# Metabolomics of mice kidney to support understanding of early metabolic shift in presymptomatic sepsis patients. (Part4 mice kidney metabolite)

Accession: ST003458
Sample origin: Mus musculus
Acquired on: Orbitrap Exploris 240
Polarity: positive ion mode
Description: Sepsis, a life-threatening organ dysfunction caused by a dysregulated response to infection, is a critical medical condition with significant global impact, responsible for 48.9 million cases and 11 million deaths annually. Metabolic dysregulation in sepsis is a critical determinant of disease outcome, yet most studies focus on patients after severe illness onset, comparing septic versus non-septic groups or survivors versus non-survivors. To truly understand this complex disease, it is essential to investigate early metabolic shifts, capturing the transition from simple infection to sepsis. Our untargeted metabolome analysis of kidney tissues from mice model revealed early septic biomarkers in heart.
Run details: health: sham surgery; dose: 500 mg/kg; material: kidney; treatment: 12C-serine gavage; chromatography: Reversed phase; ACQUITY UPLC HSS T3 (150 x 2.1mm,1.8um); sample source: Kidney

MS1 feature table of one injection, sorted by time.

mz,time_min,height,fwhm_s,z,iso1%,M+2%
239.137,6.26,1.2e6,3,-,-,-
185.128,6.26,8.5e5,3,-,-,-
363.243,6.26,7.4e5,3,2,42,-
607.273,6.26,7.2e5,3,-,-,-
681.353,6.26,7.1e5,3,2,76,-
454.570,6.26,5.6e5,3,3,89,-
515.794,6.26,3.9e5,3,-,-,-
761.905,6.26,3.7e5,3,2,83,-
530.294,6.26,3.6e5,5,-,-,-
654.375,6.26,3.6e5,3,-,-,-
777.064,6.26,3.3e5,3,3,155,-
366.166,6.26,3.1e5,3,-,-,-
583.300,6.26,2.2e5,3,-,-,-
523.292,6.26,2.0e5,3,-,-,-
592.347,6.26,1.7e5,3,-,-,-
594.316,6.26,1.7e5,3,-,-,-
508.272,6.27,7.7e5,3,3,99,-
209.138,6.27,3.8e5,3,-,-,-
557.245,6.27,2.9e5,3,-,-,-
801.077,6.27,2.1e5,3,-,-,-
281.113,6.28,1.6e6,3,-,-,-
329.218,6.28,8.9e5,3,-,-,-
805.908,6.28,4.3e5,3,2,93,-
502.324,6.28,3.5e5,3,-,-,-
264.054,6.28,3.2e5,3,-,-,-
357.213,6.28,2.5e5,7,-,-,-
555.314,6.28,2.2e5,3,-,-,-
359.229,6.28,2.0e5,6,-,-,-
561.000,6.28,2.0e5,3,-,-,-
551.973,6.28,2.0e5,3,-,-,-
581.989,6.28,1.8e5,3,-,-,-
275.160,6.30,1.5e6,3,1,15,-
606.323,6.30,1.1e6,3,2,63,-
690.589,6.30,1.0e6,3,-,-,-
570.805,6.30,9.2e5,3,2,52,-
316.187,6.30,6.4e5,3,-,-,-
690.990,6.30,5.8e5,3,-,-,-
225.123,6.30,5.0e5,3,-,-,-
625.004,6.30,4.9e5,3,3,103,-
683.366,6.30,4.7e5,3,-,-,-
293.150,6.30,4.1e5,3,-,-,-
575.659,6.30,3.3e5,2,3,100,-
297.143,6.30,2.7e5,4,-,-,-
500.922,6.30,2.6e5,5,-,-,-
575.492,6.30,2.2e5,3,-,-,-
358.207,6.31,1.1e6,3,-,-,-
690.789,6.31,9.2e5,3,-,-,-
495.756,6.31,8.9e5,3,2,43,-
520.964,6.31,7.9e5,3,3,74,-
863.235,6.31,7.8e5,3,-,-,-
862.984,6.31,7.7e5,3,2,61,-
482.274,6.31,5.4e5,3,2,47,-
509.298,6.31,4.7e5,2,-,-,-
182.079,6.31,4.2e5,3,-,-,-
294.861,6.31,4.1e5,3,3,46,-
862.733,6.31,3.9e5,3,-,-,-
227.175,6.31,3.7e5,5,-,-,-
566.336,6.31,3.5e5,3,-,-,-
371.193,6.31,3.2e5,3,-,-,-
527.355,6.31,2.6e5,3,-,-,-
649.016,6.31,2.5e5,3,3,69,-
532.292,6.31,2.2e5,4,-,-,-
500.814,6.31,2.1e5,3,-,-,-
330.212,6.31,1.8e5,3,-,-,-
302.207,6.32,1.7e6,3,-,-,-
483.316,6.32,1.6e6,2,-,-,-
441.788,6.32,1.6e6,3,2,62,-
308.161,6.32,1.6e6,3,-,-,-
72.081,6.32,1.1e6,3,-,-,-
160.097,6.32,1.1e6,3,-,-,-
735.862,6.32,1.1e6,3,2,86,-
76.039,6.32,1.0e6,3,-,-,-
743.456,6.32,7.1e5,3,3,130,-
330.143,6.32,6.8e5,3,-,-,-
832.438,6.32,6.0e5,3,3,105,-
409.208,6.32,5.8e5,3,-,-,-
213.160,6.32,4.6e5,3,-,-,-
324.190,6.32,4.3e5,3,-,-,-
676.904,6.32,3.8e5,4,2,80,-
269.126,6.32,3.2e5,3,-,-,-
185.165,6.32,2.8e5,3,-,-,-
169.086,6.32,2.7e5,5,-,-,-
616.321,6.32,2.5e5,3,-,-,-
85.065,6.32,2.5e5,3,-,-,-
615.652,6.32,2.4e5,3,-,-,-
300.191,6.32,2.4e5,5,-,-,-
624.581,6.32,2.3e5,3,2,56,-
624.831,6.32,2.2e5,3,-,-,-
104.071,6.32,1.9e5,3,-,-,-
368.229,6.33,1.3e6,3,-,-,-
509.279,6.33,1.2e6,3,2,46,-
601.854,6.33,1.2e6,3,2,66,-
295.165,6.33,1.1e6,3,-,-,-
239.137,6.33,9.9e5,3,-,-,-
642.315,6.33,8.5e5,3,2,52,-
359.265,6.33,6.8e5,3,-,-,-
500.356,6.33,6.3e5,3,-,-,-
379.712,6.33,5.1e5,2,-,-,-
602.992,6.33,4.5e5,3,3,66,-
132.102,6.33,4.3e5,3,-,-,-
289.116,6.33,4.0e5,3,-,-,-
468.288,6.33,4.0e5,3,-,-,-
673.039,6.33,3.3e5,3,3,149,-
592.842,6.33,2.3e5,3,-,-,-
636.670,6.33,1.9e5,3,-,-,-
259.105,6.34,1.2e6,3,-,-,-
593.780,6.34,9.3e5,3,-,-,-
898.632,6.34,8.4e5,3,-,-,-
750.883,6.34,7.1e5,3,2,77,-
898.832,6.34,6.6e5,3,-,-,-
387.272,6.34,5.5e5,3,-,-,-
898.432,6.34,5.0e5,3,-,-,-
671.384,6.34,3.8e5,3,-,-,-
183.102,6.34,3.4e5,6,-,-,-
421.209,6.34,3.3e5,3,-,-,-
353.722,6.34,3.0e5,3,-,-,-
546.270,6.34,3.0e5,3,-,-,-
460.314,6.34,2.6e5,5,-,-,-
210.112,6.34,2.1e5,3,-,-,-
577.313,6.34,2.1e5,3,-,-,-
501.257,6.34,1.8e5,4,-,-,-
659.107,6.35,1.4e6,3,1,12,-
450.749,6.35,1.4e6,3,2,40,-
458.309,6.35,9.6e5,3,-,-,-
658.856,6.35,8.4e5,3,2,126,-
480.769,6.35,7.7e5,3,2,49,-
292.129,6.35,6.8e5,2,-,-,-
436.906,6.35,5.8e5,3,3,56,-
633.678,6.35,5.5e5,3,3,92,-
654.855,6.35,5.3e5,3,2,85,-
878.138,6.35,5.2e5,3,3,135,-
516.315,6.35,4.9e5,3,-,-,-
694.904,6.35,4.9e5,3,2,57,-
659.608,6.35,4.8e5,4,-,-,-
678.840,6.35,4.2e5,3,-,-,-
899.032,6.35,4.0e5,3,-,-,-
418.265,6.35,2.9e5,3,-,-,-
332.218,6.35,2.7e5,4,-,-,-
172.133,6.35,2.5e5,4,-,-,-
460.276,6.35,2.3e5,3,-,-,-
494.264,6.35,2.2e5,3,-,-,-
393.213,6.35,1.8e5,3,-,-,-
749.028,6.35,1.7e5,3,-,-,-
199.144,6.35,1.7e5,4,-,-,-
590.334,6.36,1.7e6,3,3,108,-
726.895,6.36,1.5e6,3,2,67,-
467.734,6.36,1.2e6,3,2,45,-
598.393,6.36,9.9e5,2,-,-,-
821.444,6.36,9.3e5,3,2,81,-
627.591,6.36,9.2e5,3,2,41,-
299.700,6.36,7.9e5,3,2,44,-
627.340,6.36,7.3e5,3,2,112,-
547.965,6.36,7.0e5,3,3,93,-
521.264,6.36,6.9e5,3,3,120,-
503.325,6.36,6.9e5,3,-,-,-
912.483,6.36,6.5e5,3,-,-,-
573.814,6.36,6.2e5,5,2,59,-
441.264,6.36,5.4e5,3,-,-,-
364.701,6.36,5.0e5,3,-,-,-
684.369,6.36,4.5e5,3,2,71,-
781.392,6.36,4.5e5,3,2,110,-
653.738,6.36,3.8e5,3,-,-,-
684.619,6.36,3.8e5,3,-,-,-
561.958,6.36,3.5e5,3,3,106,-
435.264,6.36,3.2e5,3,-,-,-
252.166,6.36,3.1e5,3,-,-,-
737.886,6.36,3.1e5,3,2,65,-
653.538,6.36,3.0e5,3,-,-,-
531.315,6.36,2.2e5,3,-,-,-
820.600,6.36,2.1e5,3,-,-,-
691.353,6.37,1.6e6,3,1,42,-
492.288,6.37,1.3e6,3,2,48,-
319.140,6.37,8.9e5,3,-,-,-
565.305,6.37,7.9e5,2,3,76,-
485.280,6.37,6.1e5,3,2,52,-
287.137,6.37,5.5e5,3,-,-,-
376.237,6.37,5.3e5,3,-,-,-
522.292,6.37,4.9e5,3,-,-,-
443.262,6.37,4.2e5,2,2,40,-
395.727,6.37,3.7e5,4,2,53,-
836.453,6.37,3.5e5,3,-,-,-
346.180,6.37,3.3e5,2,-,-,-
244.154,6.37,3.1e5,3,-,-,-
497.235,6.37,3.0e5,3,-,-,-
569.987,6.37,3.0e5,3,3,95,-
620.375,6.37,2.6e5,4,-,-,-
102.091,6.37,2.0e5,6,-,-,-
579.817,6.37,1.8e5,3,-,-,-
395.227,6.37,1.7e5,5,-,-,-
806.913,6.37,1.7e5,4,-,-,-
272.186,6.38,1.6e6,3,-,-,-
570.859,6.38,1.1e6,3,2,62,-
333.156,6.38,1.0e6,3,-,-,-
507.267,6.38,9.5e5,3,2,60,-
329.150,6.38,7.6e5,3,-,-,-
654.786,6.38,7.2e5,3,-,-,-
595.006,6.38,6.5e5,3,3,98,-
253.164,6.38,5.2e5,3,-,-,-
261.127,6.38,4.5e5,5,-,-,-
380.908,6.38,4.3e5,3,3,64,-
779.728,6.38,4.0e5,3,3,116,-
373.245,6.38,3.3e5,5,-,-,-
416.213,6.38,2.9e5,3,-,-,-
476.238,6.38,2.7e5,3,-,-,-
466.265,6.38,2.6e5,2,-,-,-
634.315,6.40,1.4e6,3,3,105,-
393.745,6.40,1.2e6,3,2,40,-
513.825,6.40,6.9e5,3,2,55,-
366.202,6.40,6.9e5,4,1,18,-
628.774,6.40,4.4e5,3,2,68,-
318.203,6.40,4.1e5,3,-,-,-
451.267,6.40,3.0e5,3,-,-,-
421.281,6.40,2.9e5,5,-,-,-
737.048,6.40,2.4e5,3,3,116,-
475.988,6.40,2.4e5,3,-,-,-
621.289,6.41,1.1e6,3,1,31,-
276.134,6.41,6.8e5,3,-,-,-
583.646,6.41,4.8e5,3,3,94,-
410.738,6.41,4.0e5,3,-,-,-
484.723,6.41,3.8e5,3,2,52,-
306.145,6.42,1.1e6,3,-,-,-
324.190,6.42,7.9e5,5,1,14,-
213.160,6.42,4.9e5,6,-,-,-
594.317,6.42,4.3e5,3,2,59,-
649.340,6.42,4.3e5,3,-,-,-
675.026,6.42,3.1e5,3,3,128,-
695.192,6.42,2.7e5,3,-,-,-
544.789,6.43,1.8e6,3,2,49,-
402.233,6.43,1.1e6,3,-,-,-
464.287,6.43,6.4e5,3,-,-,-
543.387,6.43,4.4e5,3,-,-,-
497.739,6.43,3.8e5,2,-,-,-
672.888,6.43,3.6e5,3,-,-,-
650.859,6.43,3.4e5,3,1,38,-
559.314,6.43,3.3e5,3,-,-,-
429.258,6.43,3.1e5,3,-,-,-
807.064,6.43,2.9e5,4,-,-,-
620.318,6.43,2.8e5,3,-,-,-
731.403,6.43,2.4e5,3,-,-,-
524.598,6.43,2.1e5,3,-,-,-
673.222,6.43,2.0e5,3,-,-,-
336.192,6.43,1.9e5,3,-,-,-
388.185,6.43,1.7e5,5,-,-,-
805.473,6.44,1.8e6,3,2,78,-
736.075,6.44,1.3e6,3,3,112,-
701.912,6.44,9.8e5,3,2,76,-
672.009,6.44,9.5e5,3,3,88,-
202.047,6.44,9.3e5,3,-,-,-
552.559,6.44,7.5e5,3,-,-,-
529.335,6.44,6.1e5,3,-,-,-
552.308,6.44,5.8e5,3,-,-,-
653.865,6.44,5.8e5,3,2,81,-
632.012,6.44,4.0e5,3,3,133,-
407.229,6.44,3.8e5,3,-,-,-
691.865,6.44,3.8e5,3,-,-,-
129.055,6.44,3.0e5,3,-,-,-
638.986,6.44,2.9e5,3,-,-,-
461.898,6.44,2.8e5,3,3,95,-
797.745,6.44,2.8e5,3,-,-,-
613.331,6.44,2.7e5,3,2,55,-
579.325,6.44,2.5e5,3,-,-,-
430.209,6.44,2.2e5,3,-,-,-
584.346,6.44,2.1e5,3,-,-,-
564.344,6.45,1.8e6,3,3,98,-
272.090,6.45,1.6e6,3,-,-,-
302.208,6.45,1.6e6,5,1,12,-
512.300,6.45,1.5e6,3,3,88,-
281.150,6.45,1.1e6,2,-,-,-
423.760,6.45,8.2e5,3,-,-,-
767.947,6.45,8.0e5,3,2,81,-
423.509,6.45,6.8e5,3,2,53,-
202.180,6.45,6.5e5,2,-,-,-
528.292,6.45,5.7e5,3,-,-,-
609.333,6.45,5.2e5,3,2,50,-
683.028,6.45,4.7e5,3,-,-,-
602.353,6.45,3.4e5,3,3,111,-
791.938,6.45,3.3e5,3,2,94,-
798.412,6.45,2.5e5,5,-,-,-
81.070,6.45,2.3e5,3,-,-,-
474.259,6.45,1.8e5,3,-,-,-
526.833,6.46,6.4e5,3,-,-,-
198.112,6.46,3.6e5,3,-,-,-
334.140,6.46,3.3e5,4,-,-,-
389.588,6.46,3.2e5,4,-,-,-
156.102,6.46,3.0e5,3,-,-,-
626.033,6.46,1.9e5,3,3,156,-
316.128,6.46,1.7e5,3,-,-,-
694.843,6.46,1.7e5,4,-,-,-
526.303,6.46,1.7e5,3,-,-,-
744.893,6.47,7.9e5,3,2,71,-
419.244,6.47,6.5e5,3,-,-,-
583.378,6.47,5.6e5,6,2,73,-
806.393,6.47,5.1e5,3,-,-,-
786.063,6.47,4.8e5,3,3,173,-
805.163,6.47,4.5e5,3,-,-,-
806.794,6.47,3.9e5,2,-,-,-
806.595,6.47,3.7e5,3,-,-,-
316.223,6.47,3.0e5,3,-,-,-
618.346,6.47,2.5e5,4,-,-,-
599.348,6.47,2.4e5,3,-,-,-
600.824,6.47,2.3e5,3,2,85,-
573.817,6.48,1.4e6,3,2,76,-
249.127,6.48,1.4e6,3,-,-,-
267.168,6.48,1.3e6,3,-,-,-
276.134,6.48,1.3e6,3,-,-,-
86.096,6.48,1.0e6,3,-,-,-
371.228,6.48,8.9e5,3,-,-,-
117.070,6.48,7.3e5,4,-,-,-
474.293,6.48,6.9e5,3,-,-,-
649.869,6.48,5.7e5,3,-,-,-
496.274,6.48,4.7e5,4,-,-,-
766.399,6.48,4.6e5,3,-,-,-
721.397,6.48,3.8e5,3,-,-,-
359.229,6.48,3.7e5,3,-,-,-
750.384,6.48,2.7e5,3,-,-,-
704.397,6.48,2.2e5,3,-,-,-
670.377,6.48,2.1e5,3,-,-,-
841.423,6.50,7.5e5,3,3,109,-
812.481,6.50,7.2e5,3,2,90,-
258.170,6.50,5.9e5,3,-,-,-
420.757,6.50,5.8e5,3,-,-,-
205.084,6.50,5.7e5,3,-,-,-
541.990,6.50,3.3e5,3,-,-,-
430.265,6.50,3.0e5,3,-,-,-
681.324,6.50,2.7e5,3,-,-,-
391.204,6.50,2.6e5,3,-,-,-
631.317,6.50,1.9e5,3,-,-,-
320.243,6.50,1.8e5,3,-,-,-
754.413,6.50,1.8e5,3,-,-,-
458.309,6.51,1.5e6,4,-,-,-
683.855,6.51,1.3e6,3,2,92,-
492.818,6.51,1.3e6,3,2,49,-
822.776,6.51,1.1e6,3,3,124,-
285.124,6.51,9.5e5,3,-,-,-
489.310,6.51,8.5e5,2,-,-,-
430.244,6.51,8.4e5,3,-,-,-
470.298,6.51,7.1e5,3,-,-,-
839.004,6.51,6.7e5,3,2,90,-
781.485,6.51,6.3e5,3,3,73,-
566.999,6.51,6.1e5,3,3,96,-
646.320,6.51,5.3e5,3,-,-,-
317.147,6.51,4.5e5,3,-,-,-
308.161,6.51,4.3e5,3,-,-,-
598.014,6.51,4.2e5,3,3,96,-
617.333,6.51,3.7e5,3,-,-,-
728.702,6.51,2.5e5,4,-,-,-
726.759,6.51,2.3e5,5,3,148,-
829.451,6.51,2.2e5,3,-,-,-
505.277,6.51,1.9e5,5,-,-,-
798.947,6.52,6.9e5,3,-,-,-
309.145,6.52,5.6e5,2,-,-,-
584.311,6.52,4.6e5,2,2,48,-
616.331,6.52,4.3e5,3,-,-,-
660.360,6.52,4.3e5,3,-,-,-
414.248,6.52,3.8e5,3,-,-,-
130.086,6.52,3.5e5,3,-,-,-
752.438,6.52,2.2e5,3,-,-,-
745.926,6.53,1.8e6,3,2,79,-
387.260,6.53,1.6e6,5,-,-,-
636.358,6.53,1.2e6,3,3,116,-
288.192,6.53,8.5e5,3,-,-,-
541.608,6.53,8.0e5,3,3,101,-
260.161,6.53,7.3e5,3,-,-,-
401.287,6.53,7.2e5,3,-,-,-
526.961,6.53,7.1e5,3,-,-,-
446.260,6.53,6.8e5,3,-,-,-
166.086,6.53,6.8e5,3,-,-,-
811.908,6.53,5.9e5,3,2,102,-
72.081,6.53,5.8e5,3,-,-,-
508.238,6.53,5.7e5,3,-,-,-
316.212,6.53,5.5e5,3,-,-,-
409.243,6.53,5.5e5,5,-,-,-
174.149,6.53,5.5e5,3,-,-,-
587.683,6.53,4.8e5,3,-,-,-
665.870,6.53,4.8e5,3,-,-,-
564.287,6.53,4.1e5,4,-,-,-
603.000,6.53,4.1e5,3,3,104,-
533.349,6.53,3.7e5,3,-,-,-
185.128,6.53,3.5e5,3,-,-,-
579.287,6.53,2.9e5,3,-,-,-
573.336,6.53,2.6e5,6,-,-,-
491.250,6.54,1.3e6,3,-,-,-
601.289,6.54,1.2e6,3,2,68,-
386.719,6.54,1.1e6,3,2,34,-
606.358,6.54,9.5e5,3,2,40,-
673.358,6.54,9.3e5,3,2,67,-
297.127,6.54,8.9e5,3,-,-,-
657.431,6.54,7.6e5,3,-,-,-
682.380,6.54,6.8e5,3,2,62,-
606.107,6.54,6.8e5,3,2,98,-
486.257,6.54,6.5e5,3,-,-,-
366.202,6.54,5.0e5,3,-,-,-
682.631,6.54,4.9e5,3,-,-,-
414.188,6.54,4.3e5,3,-,-,-
534.296,6.54,4.1e5,3,-,-,-
388.185,6.54,3.7e5,3,-,-,-
484.276,6.54,3.1e5,3,-,-,-
580.316,6.54,2.5e5,3,-,-,-
641.365,6.54,2.4e5,5,-,-,-
846.427,6.54,2.4e5,5,-,-,-
